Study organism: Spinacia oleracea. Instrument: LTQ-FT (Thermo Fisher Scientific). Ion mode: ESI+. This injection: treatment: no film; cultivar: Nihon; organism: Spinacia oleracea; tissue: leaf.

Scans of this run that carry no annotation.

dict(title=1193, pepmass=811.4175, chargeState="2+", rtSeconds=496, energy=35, msms=[(666.182, 29), (666.955, 8), (680.086, 83), (680.969, 25), (722.662, 23), (736.366, 55), (737.154, 100), (788.147, 12), (793.412, 13), (1066.407, 11), (1164.495, 16), (1165.446, 28), (1221.575, 11), (1222.472, 12)])

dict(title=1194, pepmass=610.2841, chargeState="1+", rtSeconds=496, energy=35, msms=[(174.178, 4), (195.105, 17), (224.175, 3), (236.219, 9), (365.210, 15), (366.303, 6), (368.210, 12), (397.221, 99), (398.197, 24), (436.112, 11), (448.183, 100), (449.211, 23), (577.251, 22), (578.262, 9)])

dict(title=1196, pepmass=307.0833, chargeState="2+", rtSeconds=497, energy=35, msms=[(130.094, 92), (179.043, 3), (242.616, 36), (269.680, 30), (275.563, 43), (276.244, 3), (289.090, 4), (298.532, 100), (299.151, 5), (355.062, 93), (381.015, 8), (409.026, 11), (484.082, 57), (538.084, 17)])

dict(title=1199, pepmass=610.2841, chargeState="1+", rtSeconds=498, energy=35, msms=[(174.202, 3), (195.229, 18), (224.172, 3), (236.206, 8), (365.312, 14), (366.265, 5), (368.163, 11), (397.226, 98), (398.248, 23), (436.099, 13), (448.233, 100), (449.179, 24), (577.268, 23), (578.232, 8)])

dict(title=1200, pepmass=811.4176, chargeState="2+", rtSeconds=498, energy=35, msms=[(666.048, 21), (679.747, 31), (680.431, 44), (722.622, 17), (736.582, 100), (737.445, 14), (788.093, 14), (793.157, 8), (1065.302, 7), (1066.390, 7), (1164.403, 17), (1165.483, 14), (1221.467, 11), (1222.473, 7)])

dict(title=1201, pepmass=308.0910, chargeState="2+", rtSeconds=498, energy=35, msms=[(130.194, 30), (162.050, 32), (179.082, 100), (233.017, 17), (242.733, 9), (244.004, 8), (269.722, 10), (275.700, 13), (280.029, 9), (290.062, 6), (298.630, 29), (355.078, 27), (484.069, 16), (538.053, 4)])

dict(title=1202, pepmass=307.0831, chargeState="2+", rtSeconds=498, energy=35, msms=[(130.054, 83), (242.605, 27), (243.210, 5), (260.664, 4), (269.616, 34), (275.565, 43), (298.486, 75), (299.227, 4), (355.089, 100), (356.140, 3), (380.971, 7), (409.070, 13), (484.048, 47), (538.053, 13)])

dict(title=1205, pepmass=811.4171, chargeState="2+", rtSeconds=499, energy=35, msms=[(666.105, 26), (667.055, 8), (680.074, 80), (680.889, 21), (722.817, 28), (736.291, 54), (736.958, 100), (788.634, 18), (1065.307, 9), (1066.438, 12), (1164.431, 21), (1165.438, 22), (1221.461, 11), (1222.501, 13)])

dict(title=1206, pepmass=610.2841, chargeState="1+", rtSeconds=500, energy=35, msms=[(174.187, 3), (195.119, 18), (224.189, 3), (236.219, 9), (365.185, 15), (366.231, 5), (368.141, 10), (397.159, 97), (398.219, 27), (436.138, 13), (448.119, 100), (449.264, 24), (577.158, 24), (578.233, 9)])

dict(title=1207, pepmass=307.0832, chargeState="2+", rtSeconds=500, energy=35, msms=[(130.098, 95), (179.043, 3), (231.182, 4), (242.690, 32), (269.665, 34), (275.662, 49), (298.626, 100), (355.057, 97), (356.190, 4), (381.081, 7), (409.144, 16), (484.055, 59), (485.149, 4), (538.115, 15)])

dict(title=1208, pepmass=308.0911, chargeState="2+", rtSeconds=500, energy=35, msms=[(130.116, 36), (162.082, 31), (179.135, 100), (233.019, 20), (242.773, 11), (243.959, 12), (265.921, 6), (269.809, 14), (275.747, 17), (280.001, 12), (290.097, 5), (298.724, 31), (355.051, 35), (484.051, 20)])

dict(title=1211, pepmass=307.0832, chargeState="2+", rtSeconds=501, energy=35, msms=[(130.141, 90), (231.179, 4), (242.553, 27), (243.202, 6), (269.653, 40), (275.576, 43), (298.485, 79), (299.214, 5), (355.077, 100), (356.119, 5), (380.987, 5), (409.019, 13), (484.042, 48), (538.077, 16)])

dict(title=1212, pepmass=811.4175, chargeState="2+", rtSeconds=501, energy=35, msms=[(666.030, 21), (680.025, 67), (680.981, 11), (722.274, 9), (723.042, 12), (736.548, 100), (737.385, 23), (788.057, 18), (793.502, 8), (1065.422, 10), (1164.382, 18), (1165.440, 18), (1221.410, 13), (1222.496, 10)])

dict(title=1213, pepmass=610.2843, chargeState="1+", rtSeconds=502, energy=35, msms=[(174.211, 3), (195.090, 18), (236.257, 8), (365.184, 12), (366.230, 5), (368.123, 11), (397.195, 99), (398.201, 22), (434.275, 3), (436.156, 11), (448.155, 100), (449.263, 24), (577.135, 24), (578.288, 9)])

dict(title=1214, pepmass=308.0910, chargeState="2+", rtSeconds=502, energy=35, msms=[(130.106, 52), (162.128, 34), (179.101, 100), (233.085, 21), (242.773, 16), (243.997, 12), (269.704, 21), (275.702, 24), (280.100, 13), (298.500, 33), (299.301, 16), (355.050, 46), (356.028, 9), (484.044, 28)])

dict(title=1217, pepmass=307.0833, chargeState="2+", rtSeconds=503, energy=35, msms=[(130.121, 94), (179.084, 4), (242.631, 31), (269.591, 43), (275.647, 51), (289.104, 3), (298.563, 89), (299.186, 4), (355.066, 100), (381.145, 6), (409.121, 13), (466.006, 4), (484.046, 59), (538.045, 13)])

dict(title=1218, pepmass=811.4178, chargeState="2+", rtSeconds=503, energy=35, msms=[(666.092, 32), (679.716, 46), (680.454, 76), (722.620, 22), (727.685, 8), (736.257, 76), (736.943, 100), (788.089, 22), (1065.305, 11), (1066.447, 8), (1164.452, 32), (1165.476, 23), (1221.429, 15), (1222.458, 14)])

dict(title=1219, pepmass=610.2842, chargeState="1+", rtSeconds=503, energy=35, msms=[(195.109, 19), (224.167, 4), (236.154, 9), (365.209, 12), (366.332, 5), (368.101, 12), (397.235, 100), (398.317, 26), (436.086, 14), (448.175, 98), (449.213, 23), (577.233, 25), (578.274, 9), (592.259, 3)])

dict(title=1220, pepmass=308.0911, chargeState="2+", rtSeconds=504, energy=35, msms=[(130.086, 64), (162.128, 32), (179.046, 100), (233.039, 20), (242.783, 20), (243.999, 14), (269.617, 19), (275.700, 35), (279.981, 14), (298.684, 60), (355.077, 58), (356.068, 9), (484.083, 35), (538.064, 9)])

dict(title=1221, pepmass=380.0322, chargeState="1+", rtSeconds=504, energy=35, msms=[(310.018, 6), (311.064, 25), (311.954, 100)])

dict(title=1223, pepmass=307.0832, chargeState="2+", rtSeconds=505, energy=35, msms=[(130.089, 89), (242.520, 26), (243.205, 5), (269.639, 33), (275.542, 50), (289.110, 5), (298.527, 95), (355.051, 100), (356.093, 3), (381.065, 8), (409.097, 13), (465.977, 3), (484.073, 58), (538.105, 15)])

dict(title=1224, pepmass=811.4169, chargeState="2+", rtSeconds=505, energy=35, msms=[(666.065, 21), (680.021, 74), (680.953, 11), (722.664, 17), (736.535, 100), (737.401, 21), (787.771, 6), (788.456, 11), (793.034, 7), (1065.362, 8), (1164.461, 19), (1165.464, 15), (1221.524, 9), (1222.411, 9)])

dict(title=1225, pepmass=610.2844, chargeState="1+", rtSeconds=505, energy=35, msms=[(174.143, 4), (195.176, 19), (236.116, 9), (365.149, 13), (366.261, 4), (368.225, 10), (397.176, 93), (398.224, 22), (434.242, 3), (436.166, 13), (448.135, 100), (449.162, 24), (577.178, 25), (578.289, 9)])

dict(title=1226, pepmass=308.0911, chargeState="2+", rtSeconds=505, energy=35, msms=[(130.100, 90), (162.046, 31), (179.076, 100), (233.124, 22), (242.737, 29), (244.004, 17), (269.742, 35), (275.729, 47), (279.966, 18), (298.736, 84), (355.078, 85), (356.003, 14), (484.015, 50), (485.077, 13)])

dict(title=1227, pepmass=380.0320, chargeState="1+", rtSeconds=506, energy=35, msms=[(310.104, 10), (311.115, 34), (311.948, 100)])

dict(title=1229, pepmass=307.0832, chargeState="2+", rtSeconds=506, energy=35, msms=[(130.110, 79), (242.665, 29), (260.835, 3), (269.572, 32), (275.669, 47), (289.023, 3), (298.571, 85), (355.038, 100), (356.122, 4), (381.033, 5), (409.049, 14), (484.040, 50), (485.167, 4), (538.089, 12)])

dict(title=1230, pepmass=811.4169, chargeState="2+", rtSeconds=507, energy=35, msms=[(665.709, 13), (666.418, 14), (680.061, 77), (680.968, 13), (722.995, 13), (727.829, 9), (736.540, 100), (737.394, 23), (788.143, 17), (1065.324, 8), (1164.511, 19), (1165.420, 14), (1221.452, 10), (1222.462, 9)])

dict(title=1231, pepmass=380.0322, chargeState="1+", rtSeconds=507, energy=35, msms=[(310.148, 13), (311.149, 37), (311.955, 100)])

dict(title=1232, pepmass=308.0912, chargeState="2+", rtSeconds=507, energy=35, msms=[(130.106, 100), (162.133, 26), (179.162, 75), (233.079, 17), (242.547, 24), (244.064, 15), (269.685, 37), (275.704, 48), (279.982, 19), (298.698, 89), (355.123, 94), (356.056, 15), (484.101, 54), (485.075, 15)])

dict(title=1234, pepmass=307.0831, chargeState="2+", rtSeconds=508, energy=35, msms=[(130.108, 90), (242.747, 29), (260.965, 4), (269.668, 42), (275.591, 46), (289.079, 4), (298.523, 86), (299.188, 7), (355.125, 100), (356.111, 3), (380.898, 6), (409.098, 15), (484.017, 50), (538.098, 12)])

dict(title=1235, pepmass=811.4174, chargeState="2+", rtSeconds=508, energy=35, msms=[(666.128, 21), (680.050, 66), (680.838, 14), (722.633, 18), (728.001, 7), (736.591, 100), (737.391, 26), (788.110, 14), (1065.430, 7), (1066.453, 7), (1164.443, 18), (1165.429, 18), (1221.483, 7), (1222.473, 12)])

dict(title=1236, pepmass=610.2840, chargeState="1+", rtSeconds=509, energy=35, msms=[(174.103, 3), (195.119, 17), (236.210, 9), (365.198, 14), (366.190, 4), (368.136, 11), (397.199, 99), (398.224, 22), (436.150, 12), (437.223, 3), (448.176, 100), (449.184, 21), (577.202, 24), (578.219, 9)])

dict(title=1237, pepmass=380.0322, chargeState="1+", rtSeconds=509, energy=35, msms=[(309.998, 9), (310.997, 32), (311.944, 100)])

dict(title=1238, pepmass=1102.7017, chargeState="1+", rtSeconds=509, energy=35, msms=[(339.245, 14), (485.247, 12), (486.298, 22), (607.338, 13), (608.277, 15), (647.297, 14), (648.326, 24), (665.193, 87), (666.318, 100), (892.557, 14), (893.406, 13), (989.478, 10), (1044.493, 33), (1084.630, 42)])

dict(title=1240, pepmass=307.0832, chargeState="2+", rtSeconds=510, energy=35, msms=[(130.182, 100), (242.547, 24), (243.219, 7), (260.903, 3), (269.671, 36), (275.599, 47), (298.567, 96), (299.203, 3), (355.035, 99), (356.024, 3), (381.061, 9), (409.153, 14), (484.072, 60), (538.068, 17)])

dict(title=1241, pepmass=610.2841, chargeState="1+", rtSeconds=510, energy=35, msms=[(174.162, 4), (195.115, 18), (236.150, 9), (365.165, 14), (366.279, 5), (368.153, 12), (397.194, 100), (398.200, 23), (436.107, 13), (448.158, 98), (449.150, 21), (577.166, 22), (578.196, 10), (592.206, 3)])

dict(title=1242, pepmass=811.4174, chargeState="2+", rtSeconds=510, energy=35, msms=[(666.082, 36), (680.067, 100), (680.838, 20), (723.027, 21), (736.235, 76), (736.842, 86), (737.502, 25), (788.059, 22), (793.482, 13), (1065.331, 13), (1164.415, 26), (1165.449, 23), (1221.401, 16), (1222.471, 14)])

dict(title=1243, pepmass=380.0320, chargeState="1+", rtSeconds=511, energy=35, msms=[(310.068, 8), (311.125, 33), (311.949, 100)])

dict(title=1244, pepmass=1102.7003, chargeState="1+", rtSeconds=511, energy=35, msms=[(485.233, 14), (486.270, 24), (537.254, 7), (607.187, 13), (608.294, 8), (647.363, 22), (648.454, 22), (665.204, 68), (666.265, 100), (892.401, 8), (893.334, 10), (1043.817, 8), (1044.473, 18), (1084.543, 37)])

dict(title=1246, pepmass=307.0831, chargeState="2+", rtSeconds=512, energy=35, msms=[(130.103, 99), (231.055, 3), (242.675, 31), (269.570, 37), (270.271, 2), (275.631, 52), (298.545, 86), (355.093, 100), (356.085, 2), (381.087, 6), (409.147, 10), (466.139, 4), (484.021, 57), (538.052, 13)])

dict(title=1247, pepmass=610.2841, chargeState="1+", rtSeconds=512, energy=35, msms=[(195.133, 16), (224.155, 3), (236.142, 8), (365.186, 15), (366.261, 5), (368.143, 11), (397.188, 94), (398.203, 22), (436.158, 13), (448.195, 100), (449.218, 22), (577.188, 23), (578.283, 9), (592.151, 3)])

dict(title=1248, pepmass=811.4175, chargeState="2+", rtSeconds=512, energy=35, msms=[(666.061, 25), (680.116, 78), (680.996, 13), (722.339, 11), (723.056, 18), (736.590, 100), (737.448, 24), (788.159, 16), (793.183, 7), (1065.429, 9), (1164.423, 18), (1165.449, 16), (1221.446, 11), (1222.518, 9)])

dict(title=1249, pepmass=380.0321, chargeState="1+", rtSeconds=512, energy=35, msms=[(309.999, 10), (311.182, 50), (311.978, 100)])

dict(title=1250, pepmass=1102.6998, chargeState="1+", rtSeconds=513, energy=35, msms=[(339.151, 7), (485.299, 13), (486.241, 20), (504.155, 9), (607.253, 7), (608.320, 8), (647.244, 13), (648.347, 30), (665.192, 66), (666.282, 100), (971.432, 7), (989.305, 8), (1044.280, 37), (1084.602, 40)])

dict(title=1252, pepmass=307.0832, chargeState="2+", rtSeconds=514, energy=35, msms=[(130.104, 94), (231.109, 3), (242.595, 30), (243.230, 5), (269.600, 35), (275.639, 57), (298.589, 87), (299.207, 3), (355.057, 100), (356.169, 2), (381.024, 10), (409.092, 13), (484.067, 54), (538.128, 15)])

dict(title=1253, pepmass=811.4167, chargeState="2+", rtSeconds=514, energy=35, msms=[(666.191, 25), (680.129, 76), (681.009, 17), (722.721, 11), (723.494, 9), (736.666, 100), (737.446, 36), (788.269, 20), (794.092, 8), (1066.445, 9), (1164.484, 13), (1165.487, 25), (1166.427, 9), (1222.386, 11)])

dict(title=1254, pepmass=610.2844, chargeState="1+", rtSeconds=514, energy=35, msms=[(174.198, 4), (195.146, 17), (224.117, 3), (236.165, 10), (365.203, 14), (366.204, 4), (368.228, 11), (397.183, 96), (398.198, 24), (436.156, 12), (448.140, 100), (449.157, 21), (577.234, 24), (578.227, 8)])

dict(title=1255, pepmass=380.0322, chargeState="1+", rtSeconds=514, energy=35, msms=[(310.057, 10), (311.157, 44), (311.994, 100)])

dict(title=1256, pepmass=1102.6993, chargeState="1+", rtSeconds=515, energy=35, msms=[(485.347, 15), (486.196, 18), (487.310, 5), (504.088, 5), (607.358, 8), (608.342, 11), (647.358, 22), (648.218, 19), (665.212, 70), (666.337, 100), (892.260, 6), (989.227, 8), (1044.327, 35), (1084.489, 33)])

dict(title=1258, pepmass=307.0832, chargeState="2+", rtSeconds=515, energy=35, msms=[(130.069, 93), (242.553, 25), (243.179, 6), (260.829, 4), (269.640, 31), (275.578, 46), (276.179, 4), (298.536, 81), (299.231, 5), (355.071, 100), (381.004, 6), (408.989, 13), (484.038, 52), (538.076, 16)])

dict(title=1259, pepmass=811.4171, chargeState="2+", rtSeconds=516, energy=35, msms=[(666.071, 19), (680.051, 71), (680.970, 11), (722.306, 8), (723.135, 14), (736.575, 100), (737.443, 17), (788.090, 18), (793.083, 8), (1065.404, 9), (1164.454, 19), (1165.485, 15), (1221.491, 10), (1222.493, 8)])

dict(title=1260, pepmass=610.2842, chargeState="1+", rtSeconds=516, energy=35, msms=[(174.174, 4), (195.057, 16), (224.163, 3), (236.130, 8), (365.236, 14), (366.317, 5), (368.196, 11), (397.202, 95), (398.236, 23), (436.112, 13), (448.138, 100), (449.140, 20), (577.228, 22), (578.298, 9)])

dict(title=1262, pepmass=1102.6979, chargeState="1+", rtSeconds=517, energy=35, msms=[(339.308, 4), (485.384, 11), (486.305, 18), (504.196, 5), (607.434, 8), (608.292, 10), (647.228, 15), (648.313, 35), (665.198, 64), (666.237, 100), (892.520, 13), (893.420, 7), (1044.217, 35), (1084.596, 30)])

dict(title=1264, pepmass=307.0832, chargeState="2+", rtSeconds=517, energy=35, msms=[(130.057, 87), (242.789, 29), (260.527, 4), (269.534, 42), (270.155, 3), (275.653, 55), (298.522, 86), (299.260, 6), (355.094, 100), (356.152, 4), (381.022, 6), (409.074, 14), (484.053, 42), (538.148, 19)])

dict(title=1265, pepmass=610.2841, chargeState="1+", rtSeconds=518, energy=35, msms=[(174.197, 3), (195.133, 17), (236.181, 9), (365.220, 14), (366.317, 4), (368.193, 11), (397.208, 96), (398.234, 24), (436.099, 13), (448.156, 100), (449.148, 24), (577.192, 22), (578.289, 8), (592.231, 3)])

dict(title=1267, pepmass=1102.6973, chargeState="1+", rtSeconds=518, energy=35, msms=[(339.089, 6), (485.235, 13), (486.183, 14), (514.255, 7), (608.144, 6), (647.162, 14), (648.318, 26), (665.224, 70), (666.235, 100), (892.244, 13), (893.297, 13), (1043.751, 5), (1044.479, 21), (1084.409, 45)])

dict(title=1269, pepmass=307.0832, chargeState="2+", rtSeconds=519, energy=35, msms=[(130.073, 86), (242.527, 23), (243.212, 5), (260.702, 3), (269.620, 39), (275.623, 45), (298.570, 86), (355.087, 100), (356.159, 3), (381.072, 7), (409.030, 12), (484.098, 57), (485.157, 2), (538.053, 14)])

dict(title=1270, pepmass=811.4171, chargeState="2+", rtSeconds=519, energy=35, msms=[(666.174, 27), (680.275, 100), (722.769, 23), (723.652, 7), (727.871, 7), (736.438, 40), (737.054, 94), (788.242, 18), (789.110, 8), (793.967, 7), (1066.434, 10), (1164.535, 13), (1165.462, 23), (1222.489, 12)])

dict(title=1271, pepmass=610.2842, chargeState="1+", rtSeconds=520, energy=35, msms=[(174.129, 3), (195.138, 18), (236.163, 9), (365.215, 13), (366.218, 5), (368.204, 12), (397.168, 97), (398.232, 24), (434.204, 3), (436.084, 14), (448.125, 100), (449.257, 25), (577.153, 25), (578.272, 9)])

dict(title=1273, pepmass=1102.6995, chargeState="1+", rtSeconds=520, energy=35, msms=[(339.254, 12), (485.186, 20), (486.255, 23), (487.225, 10), (608.232, 16), (647.485, 28), (648.373, 35), (665.266, 76), (666.289, 100), (892.211, 13), (989.525, 9), (1043.747, 7), (1044.381, 27), (1084.601, 41)])

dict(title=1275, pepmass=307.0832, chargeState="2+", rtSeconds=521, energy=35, msms=[(130.072, 94), (231.072, 2), (242.568, 25), (243.264, 5), (269.618, 30), (275.615, 51), (298.590, 94), (355.062, 100), (356.121, 3), (381.041, 7), (409.128, 10), (466.020, 3), (484.051, 54), (538.160, 12)])

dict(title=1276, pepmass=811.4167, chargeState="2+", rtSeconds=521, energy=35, msms=[(666.089, 23), (679.784, 34), (680.422, 58), (722.646, 19), (736.640, 100), (737.495, 32), (788.212, 17), (793.451, 12), (1065.429, 9), (1066.387, 9), (1164.372, 16), (1165.381, 22), (1221.450, 10), (1222.500, 13)])

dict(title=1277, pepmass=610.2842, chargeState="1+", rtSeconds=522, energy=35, msms=[(195.098, 16), (224.089, 4), (236.132, 11), (365.200, 13), (366.317, 5), (368.202, 12), (397.192, 93), (398.312, 26), (436.084, 12), (437.262, 3), (448.113, 100), (449.151, 25), (577.240, 21), (578.299, 11)])

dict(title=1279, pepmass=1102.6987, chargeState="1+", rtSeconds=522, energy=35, msms=[(339.156, 9), (485.325, 15), (486.162, 21), (504.297, 6), (607.286, 7), (608.194, 6), (647.314, 24), (648.353, 30), (665.187, 64), (666.287, 100), (892.211, 9), (893.277, 7), (1044.356, 39), (1084.480, 43)])

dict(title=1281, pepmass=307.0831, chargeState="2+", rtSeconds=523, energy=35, msms=[(130.084, 89), (242.557, 23), (243.220, 5), (269.624, 37), (275.599, 52), (298.571, 84), (299.182, 3), (355.060, 100), (356.016, 4), (380.971, 7), (409.032, 11), (466.021, 3), (484.041, 49), (538.035, 16)])

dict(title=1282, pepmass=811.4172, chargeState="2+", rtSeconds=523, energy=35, msms=[(666.171, 29), (679.918, 29), (680.614, 64), (722.688, 17), (736.409, 40), (737.058, 100), (788.310, 19), (793.467, 10), (1065.422, 7), (1066.418, 10), (1164.416, 10), (1165.499, 23), (1221.593, 11), (1222.414, 10)])

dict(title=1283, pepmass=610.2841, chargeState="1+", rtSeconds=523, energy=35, msms=[(195.120, 16), (236.122, 10), (365.202, 15), (366.185, 7), (368.106, 12), (397.158, 97), (398.222, 26), (436.082, 12), (437.175, 3), (448.149, 100), (449.173, 33), (577.178, 23), (578.323, 15), (592.150, 4)])

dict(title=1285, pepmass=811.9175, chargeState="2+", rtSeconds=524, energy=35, msms=[(666.250, 25), (666.976, 12), (680.138, 72), (680.957, 32), (722.916, 30), (736.727, 100), (737.476, 61), (788.493, 27), (793.562, 11), (1066.417, 12), (1164.584, 15), (1165.469, 25), (1166.492, 12), (1222.489, 16)])

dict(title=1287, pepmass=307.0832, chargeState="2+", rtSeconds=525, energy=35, msms=[(130.125, 96), (231.137, 3), (242.720, 29), (260.479, 2), (269.590, 30), (275.634, 46), (298.617, 85), (355.096, 100), (356.089, 4), (380.967, 6), (409.053, 12), (466.131, 3), (484.023, 54), (538.059, 15)])

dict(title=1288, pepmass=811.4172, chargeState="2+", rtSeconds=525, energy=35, msms=[(666.119, 23), (679.794, 26), (680.474, 59), (722.636, 19), (736.575, 100), (737.446, 25), (788.130, 17), (1065.429, 7), (1066.442, 9), (1164.505, 16), (1165.480, 18), (1166.445, 8), (1221.463, 7), (1222.438, 8)])

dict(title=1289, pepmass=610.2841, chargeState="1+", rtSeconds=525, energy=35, msms=[(195.089, 16), (236.227, 9), (336.187, 3), (365.191, 15), (366.242, 6), (368.133, 11), (397.176, 93), (398.184, 25), (434.216, 3), (436.141, 12), (448.166, 100), (449.175, 23), (577.160, 25), (578.235, 10)])

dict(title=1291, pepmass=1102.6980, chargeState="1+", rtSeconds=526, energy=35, msms=[(339.043, 8), (485.334, 16), (486.253, 18), (487.324, 7), (607.150, 10), (608.217, 11), (647.212, 14), (648.252, 25), (665.236, 58), (666.260, 100), (875.379, 9), (893.332, 12), (1044.373, 33), (1084.603, 33)])

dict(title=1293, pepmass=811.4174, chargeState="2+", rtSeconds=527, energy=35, msms=[(666.088, 26), (680.228, 100), (722.702, 19), (736.243, 34), (736.843, 80), (737.459, 26), (788.213, 17), (793.864, 8), (1065.395, 11), (1066.385, 11), (1164.493, 19), (1165.509, 24), (1166.403, 8), (1222.412, 13)])

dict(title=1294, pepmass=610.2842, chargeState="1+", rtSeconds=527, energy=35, msms=[(174.181, 4), (195.154, 18), (224.202, 3), (236.176, 9), (365.202, 14), (366.211, 5), (368.189, 11), (397.229, 98), (398.225, 24), (436.130, 14), (448.188, 100), (449.209, 21), (577.219, 23), (578.191, 8)])

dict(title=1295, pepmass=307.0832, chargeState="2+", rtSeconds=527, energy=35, msms=[(130.158, 92), (242.587, 33), (243.204, 5), (269.588, 39), (275.647, 54), (298.540, 100), (299.212, 4), (355.099, 92), (356.156, 5), (381.036, 4), (408.997, 15), (466.140, 4), (484.043, 52), (538.090, 13)])

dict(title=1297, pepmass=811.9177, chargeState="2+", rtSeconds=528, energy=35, msms=[(666.281, 24), (667.003, 10), (680.195, 61), (680.961, 31), (722.978, 24), (736.795, 100), (737.489, 42), (788.237, 11), (793.654, 11), (1066.374, 9), (1164.448, 12), (1165.450, 21), (1166.440, 11), (1222.460, 13)])

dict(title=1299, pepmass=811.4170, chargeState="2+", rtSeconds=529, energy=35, msms=[(666.100, 29), (680.060, 74), (680.898, 16), (722.688, 18), (736.669, 100), (737.442, 23), (788.448, 13), (793.994, 8), (1065.379, 9), (1066.390, 9), (1164.378, 13), (1165.387, 19), (1221.492, 10), (1222.484, 10)])

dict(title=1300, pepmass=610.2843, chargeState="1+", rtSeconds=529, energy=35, msms=[(195.104, 19), (236.125, 9), (365.200, 14), (366.244, 5), (368.121, 12), (397.191, 100), (398.196, 26), (434.197, 3), (436.163, 13), (448.202, 100), (449.181, 24), (577.234, 24), (578.279, 9), (591.215, 3)])

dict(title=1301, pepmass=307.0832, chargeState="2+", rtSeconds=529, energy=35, msms=[(130.111, 93), (242.652, 32), (260.945, 3), (269.593, 38), (275.560, 44), (276.196, 3), (298.583, 95), (355.086, 100), (356.068, 4), (381.022, 8), (409.157, 12), (466.151, 5), (484.004, 51), (538.031, 12)])

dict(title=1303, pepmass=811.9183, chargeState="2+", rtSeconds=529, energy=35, msms=[(666.209, 23), (666.968, 15), (680.211, 77), (680.967, 43), (722.714, 17), (723.495, 13), (736.726, 100), (737.440, 65), (788.337, 14), (788.945, 14), (1066.443, 11), (1165.427, 29), (1166.384, 14), (1222.493, 14)])

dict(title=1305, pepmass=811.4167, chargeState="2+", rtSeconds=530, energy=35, msms=[(665.812, 11), (666.464, 11), (680.010, 59), (680.890, 13), (722.675, 20), (736.542, 100), (737.419, 12), (787.725, 8), (788.459, 10), (1065.382, 8), (1164.417, 18), (1165.455, 14), (1221.376, 9), (1222.432, 7)])

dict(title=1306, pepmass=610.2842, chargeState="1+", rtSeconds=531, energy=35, msms=[(195.051, 17), (236.095, 9), (365.213, 14), (366.253, 6), (368.143, 12), (397.169, 97), (398.215, 25), (436.076, 13), (437.191, 3), (448.190, 100), (449.179, 26), (577.186, 22), (578.237, 8), (592.250, 3)])

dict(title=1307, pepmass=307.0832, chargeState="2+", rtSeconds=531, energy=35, msms=[(130.180, 88), (231.121, 3), (242.615, 25), (243.216, 3), (260.519, 3), (269.618, 35), (275.589, 44), (298.625, 82), (355.059, 100), (356.103, 3), (381.100, 7), (409.010, 14), (484.115, 50), (538.047, 13)])

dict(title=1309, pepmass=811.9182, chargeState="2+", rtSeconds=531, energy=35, msms=[(666.225, 25), (680.189, 60), (680.941, 32), (722.846, 18), (736.709, 100), (737.427, 49), (788.270, 13), (789.015, 11), (793.681, 13), (1066.475, 11), (1164.397, 12), (1165.380, 25), (1166.377, 10), (1222.533, 12)])

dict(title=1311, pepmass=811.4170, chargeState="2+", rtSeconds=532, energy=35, msms=[(665.801, 14), (666.607, 23), (680.035, 89), (680.938, 17), (722.373, 11), (723.089, 16), (736.221, 65), (736.963, 100), (788.060, 23), (1065.391, 11), (1164.451, 27), (1165.484, 20), (1221.489, 12), (1222.518, 12)])

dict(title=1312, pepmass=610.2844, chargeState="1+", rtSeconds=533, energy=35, msms=[(195.145, 18), (224.160, 3), (236.185, 10), (365.270, 13), (366.236, 5), (368.208, 10), (397.225, 100), (398.243, 25), (434.200, 3), (436.129, 11), (448.202, 100), (449.187, 22), (577.214, 23), (578.218, 8)])

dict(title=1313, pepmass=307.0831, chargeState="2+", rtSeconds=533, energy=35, msms=[(130.063, 99), (242.572, 27), (243.181, 10), (269.624, 30), (275.648, 52), (298.565, 73), (299.270, 11), (355.091, 100), (356.054, 5), (381.041, 6), (409.082, 13), (484.057, 55), (485.049, 4), (538.129, 15)])

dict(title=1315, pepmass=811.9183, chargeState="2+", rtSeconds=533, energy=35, msms=[(666.528, 28), (680.180, 63), (680.946, 29), (722.978, 25), (736.759, 100), (737.517, 38), (788.296, 16), (788.997, 7), (793.974, 9), (1066.410, 10), (1164.478, 10), (1165.481, 25), (1166.522, 11), (1222.487, 12)])

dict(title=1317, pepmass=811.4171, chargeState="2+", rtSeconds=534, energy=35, msms=[(665.760, 12), (666.476, 26), (679.730, 31), (680.436, 63), (722.648, 23), (727.908, 9), (736.298, 36), (736.937, 100), (788.450, 20), (1065.254, 9), (1066.419, 10), (1164.413, 18), (1165.453, 23), (1222.407, 11)])

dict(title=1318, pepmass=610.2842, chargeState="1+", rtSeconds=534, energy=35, msms=[(195.107, 18), (224.167, 3), (236.218, 9), (365.210, 14), (366.226, 5), (368.070, 11), (397.182, 100), (398.194, 23), (434.148, 3), (436.170, 13), (448.198, 97), (449.198, 22), (577.207, 21), (578.300, 10)])

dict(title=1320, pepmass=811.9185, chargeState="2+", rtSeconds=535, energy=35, msms=[(666.151, 17), (667.014, 11), (680.220, 55), (680.933, 36), (722.723, 14), (723.479, 11), (736.452, 23), (737.095, 100), (737.936, 11), (788.624, 20), (1164.544, 9), (1165.484, 17), (1166.506, 11), (1222.503, 9)])
